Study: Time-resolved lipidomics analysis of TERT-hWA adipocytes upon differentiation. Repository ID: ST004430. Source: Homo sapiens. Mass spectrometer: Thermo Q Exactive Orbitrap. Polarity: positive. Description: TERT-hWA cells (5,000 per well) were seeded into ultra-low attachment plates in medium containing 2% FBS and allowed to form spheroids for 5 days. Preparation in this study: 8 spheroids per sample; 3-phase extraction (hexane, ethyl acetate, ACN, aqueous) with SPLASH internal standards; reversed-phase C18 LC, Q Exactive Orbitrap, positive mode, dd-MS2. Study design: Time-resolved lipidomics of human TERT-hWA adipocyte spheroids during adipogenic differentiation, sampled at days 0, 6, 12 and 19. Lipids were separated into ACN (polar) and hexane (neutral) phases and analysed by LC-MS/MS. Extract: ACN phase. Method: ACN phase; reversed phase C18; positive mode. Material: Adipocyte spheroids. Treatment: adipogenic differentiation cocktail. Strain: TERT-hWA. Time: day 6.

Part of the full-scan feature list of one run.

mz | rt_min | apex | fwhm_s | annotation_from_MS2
289.274 | 29.28 | 2.7e5 | 905 |
361.223 | 29.32 | 3.9e5 | 727 | Tributyl citrate, C18H32O7 [M+H]+
614.485 | 29.37 | 2.3e5 | 1020 |
318.191 | 29.37 | 2.0e5 | 886 |
439.383 | 29.37 | 1.7e5 | 825 |
330.220 | 29.72 | 2.7e5 | 1306 |
414.313 | 29.72 | 1.6e5 | 599 |
526.432 | 29.81 | 4.3e5 | 1137 | C27H60NO8+
438.380 | 30.16 | 6.0e5 | 1268 | C23H52NO6+
255.232 | 30.16 | 2.0e5 | 964 |
554.463 | 30.21 | 3.0e5 | 514 |
398.888 | 30.30 | 1.9e5 | 422 |
294.155 | 30.34 | 2.0e5 | 780 |
482.406 | 30.39 | 5.3e5 | 1328 | C25H56NO7+
251.001 | 30.39 | 2.2e5 | 687 |
468.390 | 30.65 | 3.5e5 | 1194 |
383.205 | 30.83 | 6.9e5 | 1301 | C18H32NaO7+
350.327 | 31.00 | 4.0e5 | 1325 | C19H44NO4+
348.991 | 31.00 | 2.4e5 | 889 |
311.147 | 31.05 | 2.1e5 | 844 |
428.199 | 31.05 | 1.7e5 | 676 |
264.254 | 31.22 | 2.5e5 | 932 |
327.142 | 31.22 | 1.9e5 | 735 |
269.248 | 31.31 | 1.8e5 | 804 |
299.147 | 31.31 | 1.7e5 | 695 |
309.204 | 31.36 | 2.4e5 | 854 |
415.273 | 31.36 | 1.9e5 | 1068 |
553.460 | 31.40 | 7.3e5 | 559 |
410.857 | 31.44 | 2.6e5 | 1263 |
546.832 | 31.53 | 1.8e5 | 257 |
269.210 | 31.62 | 1.9e5 | 1177 |
412.854 | 31.62 | 1.8e5 | 1255 |
369.888 | 31.62 | 1.6e5 | 1028 |
336.129 | 31.67 | 2.7e5 | 1094 |
350.987 | 31.71 | 2.3e5 | 801 |
285.131 | 31.75 | 1.6e5 | 751 |
483.410 | 31.75 | 1.6e5 | 1049 |
342.869 | 31.80 | 2.1e5 | 1210 |
600.469 | 31.80 | 1.7e5 | 913 |
349.060 | 31.84 | 1.8e5 | 807 |
